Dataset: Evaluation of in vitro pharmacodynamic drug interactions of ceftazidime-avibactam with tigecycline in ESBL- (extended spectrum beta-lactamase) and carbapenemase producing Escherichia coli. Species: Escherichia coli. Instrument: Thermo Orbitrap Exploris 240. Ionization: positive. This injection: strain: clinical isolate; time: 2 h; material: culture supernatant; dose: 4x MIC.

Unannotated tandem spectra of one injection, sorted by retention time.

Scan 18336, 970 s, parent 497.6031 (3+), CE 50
mz,intensity
228.3597,310
228.4224,999
228.4438,248

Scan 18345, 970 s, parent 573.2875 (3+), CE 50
mz,intensity
179.4781,223
228.4003,702
228.4327,999
289.3144,225
314.8666,194
524.2832,214
557.2859,242

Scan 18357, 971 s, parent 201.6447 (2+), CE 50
mz,intensity
55.0541,233
60.0557,79
70.0651,169
72.0807,999
84.0807,416
116.0707,51
129.1021,49
175.1189,191
286.1876,39
303.2130,110

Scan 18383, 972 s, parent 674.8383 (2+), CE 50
mz,intensity
140.0828,141
143.0817,285
171.0767,206
197.1027,264
228.4057,358
228.4357,205
483.2491,189
598.0833,124
610.8130,123
674.8370,999

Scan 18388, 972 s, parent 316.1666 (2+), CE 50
mz,intensity
70.0651,698
72.0807,676
75.5331,231
84.0804,424
158.0931,300
228.4260,999
283.6472,202
302.1613,212
421.2862,185
543.8163,290

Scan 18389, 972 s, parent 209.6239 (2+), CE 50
mz,intensity
70.0650,999
84.0441,436
84.0808,907
96.1906,148
123.0446,179
175.1201,201
175.3540,159
181.0979,399
228.4254,356
326.1660,151

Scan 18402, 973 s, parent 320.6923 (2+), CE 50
mz,intensity
83.0600,127
84.0807,999
86.0963,101
110.0711,945
112.6832,97
129.1024,235
147.1120,104
223.1567,110
228.4039,209
228.4345,197

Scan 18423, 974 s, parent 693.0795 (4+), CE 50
mz,intensity
228.4174,999
309.9936,52
426.6570,59
1178.7444,66

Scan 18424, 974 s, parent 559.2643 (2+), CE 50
mz,intensity
126.9672,217
129.1022,396
142.1409,196
173.5150,231
228.4181,999
447.4421,199

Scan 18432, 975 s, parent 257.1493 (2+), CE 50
mz,intensity
70.0648,237
77.1031,42
84.0809,116
98.0599,462
98.0963,999
126.0550,126
151.8704,41
223.1440,52
228.4099,79
318.5999,44

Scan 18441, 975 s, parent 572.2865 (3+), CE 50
mz,intensity
192.4344,87
228.4173,999
288.4868,78
306.1220,87
432.6406,83
559.4111,86
873.5120,83

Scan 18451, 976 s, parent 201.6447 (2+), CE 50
mz,intensity
55.0541,174
70.0652,320
72.0807,999
84.0806,603
102.0909,97
175.1195,162
228.3998,221
228.4304,334
255.8046,110
303.2137,124

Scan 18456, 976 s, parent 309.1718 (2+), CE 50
mz,intensity
70.0648,269
84.0445,131
84.0807,999
102.0550,69
116.0704,86
129.1019,585
175.1186,80
228.4005,226
228.4330,259
432.2211,202

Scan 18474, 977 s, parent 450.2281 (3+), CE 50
mz,intensity
141.9903,163
211.1691,179
228.3976,307
228.4284,999
319.5762,176
407.7698,166
572.4710,160
601.3153,190
670.2137,170
875.4166,222

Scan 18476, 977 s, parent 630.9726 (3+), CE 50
mz,intensity
228.3920,561
228.4055,999
228.4377,465
228.4594,469
354.2651,310
429.9277,308
759.8949,327
798.5050,312
1403.5291,372
1621.9219,336

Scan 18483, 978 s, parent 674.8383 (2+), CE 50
mz,intensity
143.0815,158
144.1151,142
171.0771,165
197.1019,221
214.1306,136
228.4054,169
276.7976,128
483.2441,220
610.8157,129
674.8372,999

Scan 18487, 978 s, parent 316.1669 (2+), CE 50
mz,intensity
70.0649,912
72.0805,361
75.0549,253
95.0601,231
112.0874,250
158.0929,180
175.1180,176
228.4113,999
232.1405,209
261.1642,162

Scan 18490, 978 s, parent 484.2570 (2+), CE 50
mz,intensity
162.7087,137
228.4027,999
228.4354,649

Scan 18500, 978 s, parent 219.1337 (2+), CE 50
mz,intensity
56.0494,204
60.0443,641
72.0806,535
74.0598,999
84.0807,228
86.0962,577
132.0451,171
132.1016,188
228.3979,227
228.4287,734

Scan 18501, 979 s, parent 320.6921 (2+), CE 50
mz,intensity
83.0606,99
84.0806,999
86.0964,86
110.0712,924
129.1022,255
130.0864,198
178.1340,79
223.1562,153
228.4000,108
228.4309,153

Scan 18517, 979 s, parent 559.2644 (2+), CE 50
mz,intensity
126.3786,522
130.0860,571
228.4043,779
228.4300,999
295.9293,470
311.4927,591
751.0157,494

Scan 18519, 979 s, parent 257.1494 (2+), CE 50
mz,intensity
58.3745,36
70.0652,156
84.0808,155
98.0600,396
98.0963,999
126.0544,123
139.0867,39
211.7515,40
228.4176,372

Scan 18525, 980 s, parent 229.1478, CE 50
mz,intensity
70.0650,999
84.0806,79
86.0964,14

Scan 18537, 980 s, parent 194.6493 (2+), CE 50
mz,intensity
70.0651,244
84.0806,999
86.0966,132
98.0598,86
181.7186,86
222.1566,81
228.3986,177
228.4299,380
235.5712,84
315.5378,84

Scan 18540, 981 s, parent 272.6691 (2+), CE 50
mz,intensity
60.0443,168
60.0555,237
70.0650,999
72.0809,272
84.0807,346
106.9434,113
112.0872,139
191.0488,118
228.4047,496
228.4360,243

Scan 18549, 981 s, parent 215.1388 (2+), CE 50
mz,intensity
70.0650,999
72.0807,29
84.0809,13
116.0704,26
132.0656,16
169.1337,14
187.1226,16
215.1383,45
228.4236,59

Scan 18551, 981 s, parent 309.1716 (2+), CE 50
mz,intensity
70.0650,355
84.0806,999
129.1019,655
154.3195,115
175.1185,115
228.3990,178
228.4296,376
248.7111,115
424.6935,102
432.2200,265

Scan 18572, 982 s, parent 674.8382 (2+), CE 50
mz,intensity
143.0817,230
171.0762,221
197.1030,329
219.9334,159
228.4185,566
321.3336,159
674.8406,999

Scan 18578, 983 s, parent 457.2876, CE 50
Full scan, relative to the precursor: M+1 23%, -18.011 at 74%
mz,intensity
70.0650,999
84.0807,706
115.0863,142
150.1722,109
457.2888,418

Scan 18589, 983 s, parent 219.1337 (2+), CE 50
mz,intensity
56.0494,141
60.0443,548
72.0807,410
74.0600,832
84.0808,424
86.0961,680
136.0755,196
173.1289,137
228.4247,999
365.1347,115

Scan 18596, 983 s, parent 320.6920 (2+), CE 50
mz,intensity
73.4270,91
84.0806,889
94.2879,95
110.0710,999
129.1025,297
178.1335,141
223.1552,184
228.3993,465
228.4321,660
234.2990,90

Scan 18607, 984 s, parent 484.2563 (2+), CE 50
mz,intensity
110.0716,143
228.4182,999
261.4129,105
384.1183,105
406.0458,116

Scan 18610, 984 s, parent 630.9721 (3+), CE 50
mz,intensity
228.4032,999
228.4351,509
408.6288,238
1409.4315,246

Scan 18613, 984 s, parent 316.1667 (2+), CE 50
mz,intensity
70.0652,826
72.0811,223
73.3092,207
84.0809,331
140.1782,228
180.1712,212
228.4089,999
228.4392,351
269.9284,246
418.0263,217

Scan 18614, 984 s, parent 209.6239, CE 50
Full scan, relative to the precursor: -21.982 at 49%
mz,intensity
70.0649,999
84.0443,564
84.0807,969
181.0970,391

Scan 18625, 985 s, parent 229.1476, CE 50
mz,intensity
70.0650,999
72.0807,11
84.0806,61
86.0962,13

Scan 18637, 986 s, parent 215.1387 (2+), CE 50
mz,intensity
70.0650,999
72.0807,26
84.0808,15
98.0964,11
116.0704,26
132.0662,12
187.1224,16
215.1395,36
228.4236,33

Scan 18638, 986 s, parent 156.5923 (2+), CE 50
mz,intensity
60.0555,125
70.0649,388
82.0523,79
83.0602,206
93.0445,117
110.0711,999
111.0746,61
116.0708,76
175.1188,140
228.4174,215

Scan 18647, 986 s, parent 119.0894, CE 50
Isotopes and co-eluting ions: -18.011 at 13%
mz,intensity
46.9428,212
56.0576,264
72.0807,499
73.0838,999

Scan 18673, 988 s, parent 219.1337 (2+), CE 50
mz,intensity
56.0496,302
60.0442,686
72.0806,539
74.0600,999
84.0810,368
86.0963,833
118.0866,140
132.1019,193
173.1277,145
228.4040,312

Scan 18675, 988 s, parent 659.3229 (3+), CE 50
mz,intensity
228.4001,678
228.4324,999
289.5902,93
385.3220,85
718.0030,82
911.4586,84

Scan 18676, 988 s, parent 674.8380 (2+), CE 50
mz,intensity
169.3905,128
228.4178,999
296.4473,123
581.3201,122
657.6194,127

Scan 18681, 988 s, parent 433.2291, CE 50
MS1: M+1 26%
mz,intensity
70.0650,978
79.9724,623
84.0810,999
108.0803,747
109.0504,655

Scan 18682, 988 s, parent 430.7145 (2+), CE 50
mz,intensity
130.7780,242
171.0754,242
186.1038,292
203.4257,255
215.4114,246
228.4016,999
228.4339,939
339.6299,236
473.8192,258

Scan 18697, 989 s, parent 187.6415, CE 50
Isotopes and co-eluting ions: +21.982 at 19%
mz,intensity
43.9122,115
70.0651,473
72.0807,222
84.0807,999

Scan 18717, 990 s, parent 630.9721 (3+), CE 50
mz,intensity
228.4058,999
228.4584,345
247.5966,290
667.3423,352
667.8364,355
755.9496,269

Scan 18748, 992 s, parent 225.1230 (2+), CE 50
mz,intensity
58.0651,999
84.0444,769
86.0965,622
98.0598,292
111.0552,261
116.8139,197
168.0689,661
197.1266,213
225.1264,450
228.4090,987

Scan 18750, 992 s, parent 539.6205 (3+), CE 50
mz,intensity
228.4268,999
402.3942,534
425.9156,423
445.0667,436
870.4557,434

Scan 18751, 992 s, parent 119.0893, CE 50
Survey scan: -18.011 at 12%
mz,intensity
72.0809,213
73.0839,999
74.0597,171
79.9854,144

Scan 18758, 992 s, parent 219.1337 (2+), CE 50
mz,intensity
56.0493,153
60.0442,604
72.0808,356
74.0599,999
84.0808,653
86.0963,775
98.2033,110
132.1022,260
228.4020,216
228.4314,271

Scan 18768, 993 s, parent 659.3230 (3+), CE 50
mz,intensity
194.1732,292
228.4018,627
228.4326,999
426.9689,325
558.8527,315
774.4530,304
911.4484,438
911.9525,580
1208.7952,306
1483.4404,318

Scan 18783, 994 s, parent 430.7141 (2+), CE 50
mz,intensity
96.7688,73
129.1025,85
130.0865,87
152.4017,73
228.4172,999
229.2217,82

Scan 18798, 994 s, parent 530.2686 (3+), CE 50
mz,intensity
166.2723,198
178.4131,197
182.9928,180
228.4060,999
228.4381,484
243.3241,176
530.2700,270

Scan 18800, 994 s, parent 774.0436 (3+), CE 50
mz,intensity
228.4182,999
337.5202,130
438.3453,139
752.7163,170
753.0461,504
918.2140,147

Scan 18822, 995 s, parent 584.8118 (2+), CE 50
mz,intensity
228.3643,140
228.4174,999
228.4752,235
469.1945,159
584.8123,237

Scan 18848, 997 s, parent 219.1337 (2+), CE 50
mz,intensity
56.0494,243
60.0443,812
72.0809,446
74.0600,999
84.0810,166
86.0964,919
132.1018,186
173.1279,286
228.4009,257
228.4291,403

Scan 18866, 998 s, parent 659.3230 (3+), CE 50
mz,intensity
219.3083,142
228.4178,999
911.4537,263
1912.5050,156

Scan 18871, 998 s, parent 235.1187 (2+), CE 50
mz,intensity
51.0732,113
53.7568,122
63.9119,111
70.0652,343
82.0521,203
110.0712,999
228.4179,767
235.1188,961
362.3955,116

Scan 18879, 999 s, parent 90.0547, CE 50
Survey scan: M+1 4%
mz,intensity
44.0494,999
90.0551,55

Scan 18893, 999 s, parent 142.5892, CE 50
mz,intensity
70.0649,949
84.0802,503
94.9241,348
98.0962,425
110.0713,999

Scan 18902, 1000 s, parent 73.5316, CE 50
mz,intensity
40.5808,63
44.4899,81
56.0493,999
56.0573,353
57.0333,383
63.6458,55
66.8443,50
71.9278,72

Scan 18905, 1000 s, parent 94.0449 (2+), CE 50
mz,intensity
50.5159,89
59.5211,63
62.0237,740
62.5244,43
71.0289,999
71.5296,80
73.5316,239
82.0137,85
82.5369,265
94.0450,61

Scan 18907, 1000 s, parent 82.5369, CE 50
mz,intensity
42.0338,999
42.5566,737
48.0723,795
48.7200,654
52.2141,834
58.2682,770

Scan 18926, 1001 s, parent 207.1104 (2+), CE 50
mz,intensity
56.0497,206
84.0443,678
84.0808,297
102.0552,172
110.0711,999
130.0500,182
228.4300,374
265.6296,125
284.6174,131
407.8981,146

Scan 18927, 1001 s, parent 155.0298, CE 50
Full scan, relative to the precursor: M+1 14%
mz,intensity
67.9981,369
68.9818,386
84.0808,738
86.0087,999
86.0966,878
104.0191,435
114.0035,595
132.0143,549

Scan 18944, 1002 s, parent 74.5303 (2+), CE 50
mz,intensity
46.0651,135
53.9238,75
56.0494,999
57.0334,445
68.4876,63
84.6172,63
98.8069,64
108.8756,64
121.8103,60

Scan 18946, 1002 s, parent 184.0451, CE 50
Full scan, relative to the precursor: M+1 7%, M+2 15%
mz,intensity
70.0651,999
93.9789,114
184.0454,185

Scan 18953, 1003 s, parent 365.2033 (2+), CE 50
mz,intensity
84.0808,999
101.5937,252
127.0866,486
129.1020,359
172.8943,244
228.4113,752
383.7374,324
447.2305,376
469.7104,242
701.8453,265

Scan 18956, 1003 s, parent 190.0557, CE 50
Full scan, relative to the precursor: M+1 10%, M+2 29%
mz,intensity
97.0135,999
125.0078,576
126.0915,380
143.0191,894
162.0616,620
190.0564,760

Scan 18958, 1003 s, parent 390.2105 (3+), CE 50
mz,intensity
169.4625,227
221.0824,225
228.3982,338
228.4290,999
323.0853,225
689.1374,194

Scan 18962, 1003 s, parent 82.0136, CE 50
mz,intensity
51.9560,999
57.2725,901
70.4643,897

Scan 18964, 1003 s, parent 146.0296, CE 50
mz,intensity
57.0332,348
72.0807,999
84.0805,317
100.0216,414
100.0750,278
135.0903,311

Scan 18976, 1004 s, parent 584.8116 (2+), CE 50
mz,intensity
129.1022,258
228.4179,999
363.5605,199
489.9518,178
584.8153,323

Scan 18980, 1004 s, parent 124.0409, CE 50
mz,intensity
41.9880,670
56.0494,443
59.9634,376
83.0147,999
101.0254,987
124.0402,695

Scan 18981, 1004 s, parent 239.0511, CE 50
mz,intensity
70.0647,607
95.0141,323
98.0600,999
124.0244,699
152.0190,796
170.0296,968
235.8422,379

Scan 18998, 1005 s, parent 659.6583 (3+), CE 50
mz,intensity
206.0387,175
228.3714,282
228.4253,999
228.4977,155
279.8657,151
911.4310,192
911.9341,234

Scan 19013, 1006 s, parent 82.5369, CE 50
mz,intensity
42.0337,999
46.4772,916
60.0066,813
60.5528,834
61.9204,805

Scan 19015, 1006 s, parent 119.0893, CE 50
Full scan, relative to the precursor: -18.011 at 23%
mz,intensity
56.0493,206
73.0839,999
77.7739,180
103.0539,205

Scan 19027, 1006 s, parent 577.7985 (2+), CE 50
mz,intensity
127.0867,366
148.8756,147
165.6206,155
228.4184,999
290.3096,160
551.8431,158
786.3502,185
823.0891,154
834.6002,154

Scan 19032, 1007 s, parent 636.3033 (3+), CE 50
mz,intensity
228.4062,999
228.4368,298
249.6364,202
496.2422,225

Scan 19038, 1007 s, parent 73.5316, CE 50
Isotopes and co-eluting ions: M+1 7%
mz,intensity
46.0651,94
56.0494,999
56.0575,328
57.0334,444
57.5302,75

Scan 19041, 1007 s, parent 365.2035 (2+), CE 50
mz,intensity
84.0805,122
94.3796,104
127.0867,101
228.4234,999
336.7929,89
390.6816,90
447.2260,103

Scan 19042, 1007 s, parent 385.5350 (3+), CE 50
mz,intensity
148.8429,127
151.2858,121
154.1284,112
169.5520,127
228.4117,999
379.6935,118
393.7580,120
620.3945,146
1022.5900,124

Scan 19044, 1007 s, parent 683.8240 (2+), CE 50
mz,intensity
171.0770,171
228.4247,999
485.7492,184
495.7218,156
554.6619,138
560.2950,191
675.1124,153
835.2402,170

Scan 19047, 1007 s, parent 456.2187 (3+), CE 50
mz,intensity
188.8498,726
217.4766,905
312.7399,851
564.2198,978
701.9576,812
912.9794,825
1340.4053,999

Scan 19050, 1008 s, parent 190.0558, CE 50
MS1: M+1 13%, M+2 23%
mz,intensity
43.3657,382
48.8605,420
50.6646,392
54.8192,381
77.8959,392
97.0135,781
190.0559,999

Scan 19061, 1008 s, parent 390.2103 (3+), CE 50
mz,intensity
228.4180,999
477.7634,314

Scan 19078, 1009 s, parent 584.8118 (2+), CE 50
mz,intensity
135.2947,156
228.4173,999
307.7286,147
393.0574,129
443.0197,147
584.8145,380
827.3961,173
953.4802,137
1096.1232,158

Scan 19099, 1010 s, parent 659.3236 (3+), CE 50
mz,intensity
167.0469,123
205.5164,132
228.4173,999
911.9619,157
1389.9048,165
1643.2717,134

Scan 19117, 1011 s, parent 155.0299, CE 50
mz,intensity
70.0643,343
84.0807,555
86.0088,390
86.0964,999
132.0140,347

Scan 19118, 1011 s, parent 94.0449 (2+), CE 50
mz,intensity
50.5157,73
62.0237,626
62.5244,70
62.8101,62
67.0219,56
71.0289,999
71.5294,67
73.5318,146
82.0139,67
82.5369,221

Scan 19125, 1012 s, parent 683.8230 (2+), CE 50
mz,intensity
143.1184,642
228.4237,999
231.3463,485
333.7951,505
386.7994,414
573.2888,766

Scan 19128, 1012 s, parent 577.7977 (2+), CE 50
mz,intensity
120.7693,168
127.0863,323
129.1023,237
228.3993,747
228.4321,999
316.9024,157
392.6091,165
404.1434,164
1074.0721,194

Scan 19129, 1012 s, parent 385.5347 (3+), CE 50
mz,intensity
122.8492,200
156.9620,209
169.5622,242
178.1718,245
195.7548,235
228.3975,308
228.4285,999

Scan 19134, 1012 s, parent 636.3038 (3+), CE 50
mz,intensity
163.0156,149
228.4109,999
267.7450,156
492.6325,155
624.5061,166
675.8323,199
738.6964,154
930.9097,167
1128.6252,153
1205.1266,165

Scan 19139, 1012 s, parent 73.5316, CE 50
mz,intensity
56.0493,999
56.0575,291
57.0333,414

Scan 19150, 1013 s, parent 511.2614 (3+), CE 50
mz,intensity
182.2402,156
228.4115,999
1280.2622,204
1400.6136,233

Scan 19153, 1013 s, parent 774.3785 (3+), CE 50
mz,intensity
210.6609,105
228.4172,999
325.8050,110
341.9236,102
631.0234,119
752.7166,176
753.0485,244
1302.6039,113
1315.9062,122
2061.5488,121

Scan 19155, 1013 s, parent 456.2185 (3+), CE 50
mz,intensity
141.9349,185
143.6290,197
145.4668,177
199.9550,204
215.5620,195
219.3611,189
228.4051,999
228.4361,459
557.3531,196

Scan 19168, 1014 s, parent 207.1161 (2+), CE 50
mz,intensity
56.0496,311
60.7290,188
70.0650,506
74.0601,260
83.2493,188
89.5143,182
110.0713,999
173.6251,194
228.3979,410
228.4286,781
